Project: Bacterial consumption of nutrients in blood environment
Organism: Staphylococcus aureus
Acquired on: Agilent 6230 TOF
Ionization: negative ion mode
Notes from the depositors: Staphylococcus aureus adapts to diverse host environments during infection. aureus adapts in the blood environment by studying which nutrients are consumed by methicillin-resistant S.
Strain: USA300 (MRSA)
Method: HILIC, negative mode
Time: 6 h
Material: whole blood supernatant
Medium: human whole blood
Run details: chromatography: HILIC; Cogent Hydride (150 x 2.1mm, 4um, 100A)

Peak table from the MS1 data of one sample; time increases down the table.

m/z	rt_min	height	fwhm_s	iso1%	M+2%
218.036	3.05	7.3e3	15	-	-
1039.679	3.05	7.2e3	21	-	-
574.254	3.06	3.2e4	11	36	-
1011.653	3.06	2.1e4	37	76	36
456.845	3.06	1.3e4	50	-	-
516.209	3.06	1.2e4	18	-	-
248.039	3.06	7.1e3	62	-	-
596.239	3.06	7.0e3	8	-	-
1025.667	3.08	2.0e4	39	-	-
196.925	3.08	1.9e4	6	-	-
299.148	3.08	1.5e4	40	-	-
309.155	3.08	8.9e3	15	-	-
694.217	3.08	8.4e3	6	-	-
272.918	3.08	7.1e3	6	-	-
431.126	3.08	7.0e3	36	-	-
875.725	3.08	6.3e3	33	-	-
772.756	3.08	6.2e3	33	-	-
196.894	3.10	3.3e4	6	-	-
452.276	3.10	2.9e4	11	31	-
550.254	3.10	2.2e4	12	33	-
417.075	3.10	2.1e4	92	-	-
160.970	3.10	1.5e4	75	-	-
341.198	3.10	1.3e4	41	-	-
576.803	3.10	9.6e3	50	-	-
161.001	3.10	9.2e3	13	-	-
251.074	3.10	7.9e3	8	-	-
572.238	3.10	7.3e3	8	-	-
543.125	3.10	7.3e3	29	-	-
323.164	3.10	7.1e3	49	-	-
152.994	3.10	7.0e3	14	-	-
534.239	3.10	6.9e3	8	-	-
317.026	3.10	6.7e3	39	-	-
862.712	3.10	6.2e3	33	-	-
252.908	3.11	1.4e4	75	-	-
674.780	3.11	9.4e3	37	-	-
219.053	3.11	8.6e3	62	-	-
187.011	3.11	7.8e3	15	-	-
394.844	3.13	9.0e3	70	-	-
157.862	3.15	1.8e4	63	-	-
173.045	3.15	1.2e4	18	-	-
201.043	3.15	1.0e4	18	-	-
137.965	3.15	1.0e4	138	-	-
201.801	3.15	1.0e4	50	-	-
84.976	3.15	8.9e3	97	-	-
167.010	3.15	8.7e3	6	-	-
219.050	3.15	8.6e3	20	-	-
514.802	3.15	6.9e3	57	-	-
268.982	3.15	6.3e3	16	-	-
107.992	3.16	2.3e4	92	-	-
240.007	3.16	1.5e4	31	-	-
237.074	3.16	1.0e4	8	-	-
267.031	3.16	9.7e3	7	-	-
204.033	3.16	8.6e3	31	-	-
445.130	3.16	8.0e3	21	-	-
174.977	3.16	6.6e3	13	-	-
489.127	3.16	6.5e3	8	-	-
1056.916	3.18	1.8e4	66	-	-
178.930	3.18	8.1e3	9	-	-
397.141	3.18	6.1e3	9	-	-
284.039	3.18	6.0e3	10	-	-
133.941	3.20	2.1e4	14	-	-
110.979	3.20	1.2e4	20	-	-
212.014	3.20	9.3e3	39	-	-
111.003	3.20	9.0e3	20	-	-
175.035	3.20	8.6e3	13	-	-
166.014	3.20	8.5e3	43	-	-
126.982	3.20	8.1e3	9	-	-
741.187	3.20	6.8e3	12	-	-
138.968	3.20	6.6e3	20	-	-
62.988	3.21	2.3e4	92	-	-
264.942	3.21	1.1e4	8	-	-
254.914	3.21	9.4e3	31	-	-
309.151	3.21	7.2e3	14	-	-
154.965	3.23	1.8e4	53	-	-
235.973	3.23	1.0e4	9	-	-
180.838	3.23	8.5e3	101	-	-
643.212	3.23	7.1e3	17	-	-
179.053	3.25	1.2e4	61	-	-
524.327	3.25	1.1e4	69	-	-
1021.602	3.25	1.1e4	7	-	-
183.026	3.25	9.3e3	15	-	-
597.160	3.25	8.3e3	16	-	-
223.041	3.25	7.8e3	7	-	-
250.056	3.25	6.7e3	12	-	-
133.943	3.26	2.2e4	19	-	-
173.998	3.26	8.4e3	12	-	-
272.917	3.26	7.9e3	8	-	-
161.912	3.26	7.9e3	84	-	-
622.233	3.26	6.6e3	12	-	-
275.072	3.26	6.6e3	13	-	-
378.239	3.28	1.7e4	13	-	-
156.864	3.28	1.2e4	53	-	-
387.113	3.28	1.0e4	20	-	-
204.979	3.28	9.2e3	13	-	-
339.093	3.28	8.9e3	7	-	-
151.873	3.28	8.7e3	68	-	-
174.947	3.28	8.7e3	39	-	-
482.142	3.28	6.8e3	15	-	-
514.891	3.28	6.5e3	142	-	-
285.056	3.28	6.1e3	15	-	-
151.047	3.28	6.0e3	12	-	-
272.913	3.30	9.3e3	29	-	-
203.045	3.30	8.8e3	17	-	-
174.835	3.30	7.5e3	58	-	-
248.045	3.30	7.5e3	12	-	-
682.322	3.30	7.1e3	12	-	-
253.041	3.30	7.0e3	7	-	-
190.023	3.30	6.5e3	14	-	-
414.214	3.30	6.4e3	8	-	-
100.002	3.31	1.1e4	97	-	-
339.087	3.31	9.1e3	12	-	-
668.306	3.31	8.1e3	13	-	-
161.040	3.31	7.5e3	58	-	-
529.106	3.31	6.5e3	29	-	-
235.081	3.33	1.2e4	6	-	-
251.070	3.33	7.0e3	12	-	-
152.991	3.33	6.4e3	41	-	-
279.070	3.33	6.0e3	16	-	-
453.102	3.35	2.3e4	13	-	-
154.868	3.35	1.7e4	85	-	-
277.069	3.35	1.4e4	13	-	-
169.833	3.35	1.3e4	86	-	-
293.065	3.35	1.1e4	12	-	-
376.221	3.35	6.4e3	11	-	-
320.087	3.35	6.3e3	17	-	-
157.009	3.36	1.6e4	112	-	-
420.129	3.36	1.3e4	19	-	-
404.105	3.36	1.2e4	19	-	-
1037.989	3.36	9.3e3	30	-	-
511.064	3.36	6.4e3	13	-	-
167.015	3.36	6.1e3	16	-	-
401.128	3.38	2.1e4	15	21	-
200.096	3.38	1.8e4	81	-	-
667.302	3.38	1.6e4	16	-	-
270.918	3.38	1.1e4	27	-	-
380.255	3.38	8.5e3	14	-	-
218.965	3.38	8.3e3	62	-	-
439.164	3.38	6.0e3	14	-	-
107.024	3.38	6.0e3	137	-	-
165.020	3.40	2.6e4	104	-	-
232.937	3.40	1.2e4	41	-	-
469.127	3.40	1.0e4	12	-	-
171.831	3.40	8.0e3	86	-	-
72.943	3.40	6.9e3	68	-	-
573.061	3.40	6.9e3	15	-	-
551.082	3.40	6.4e3	20	-	-
148.026	3.40	6.3e3	85	-	-
201.044	3.41	8.7e3	9	-	-
499.307	3.41	6.8e3	79	-	-
173.040	3.43	1.3e4	10	-	-
439.237	3.43	1.2e4	75	-	-
70.946	3.43	1.2e4	58	-	-
823.552	3.43	1.1e4	16	57	-
157.975	3.43	1.1e4	28	-	-
257.818	3.43	1.0e4	56	-	-
309.995	3.43	6.8e3	16	-	-
466.258	3.43	6.1e3	51	-	-
111.862	3.45	1.0e4	10	-	-
204.984	3.45	9.4e3	10	-	-
309.146	3.45	6.6e3	13	-	-
190.019	3.45	6.1e3	56	-	-
738.455	3.46	1.2e4	59	-	-
294.900	3.46	9.1e3	13	-	-
259.814	3.46	7.8e3	51	-	-
130.955	3.48	2.7e4	79	-	-
202.093	3.48	1.1e4	84	-	-
183.030	3.48	1.0e4	16	-	-
551.364	3.48	8.3e3	74	-	-
431.127	3.48	8.1e3	33	-	-
332.852	3.48	6.0e3	6	-	-
171.055	3.50	2.4e4	78	-	-
240.098	3.50	1.6e4	99	-	-
239.038	3.50	1.0e4	9	-	-
275.072	3.50	8.8e3	7	-	-
250.057	3.51	1.2e4	17	-	-
157.979	3.51	1.1e4	21	-	-
164.008	3.51	8.2e3	32	-	-
310.000	3.51	6.9e3	9	-	-
167.017	3.51	6.5e3	33	-	-
601.526	3.51	6.1e3	50	-	-
498.304	3.53	2.5e4	73	-	-
144.032	3.53	2.3e4	77	-	-
242.048	3.53	1.9e4	70	-	-
311.049	3.53	1.4e4	12	-	-
173.048	3.53	1.3e4	16	-	-
396.145	3.53	8.4e3	33	-	-
383.142	3.53	8.1e3	42	-	-
72.993	3.53	7.6e3	92	-	-
445.140	3.53	7.5e3	11	-	-
224.044	3.53	7.0e3	32	-	-
243.043	3.53	6.4e3	15	-	-
571.496	3.54	2.9e4	69	-	-
721.094	3.54	1.2e4	16	-	-
242.089	3.54	1.1e4	67	-	-
264.934	3.54	1.1e4	11	-	-
178.935	3.54	9.9e3	54	-	-
268.902	3.54	8.2e3	26	-	-
819.071	3.54	6.5e3	16	-	-
699.113	3.54	6.4e3	10	-	-
679.390	3.54	6.4e3	46	-	-
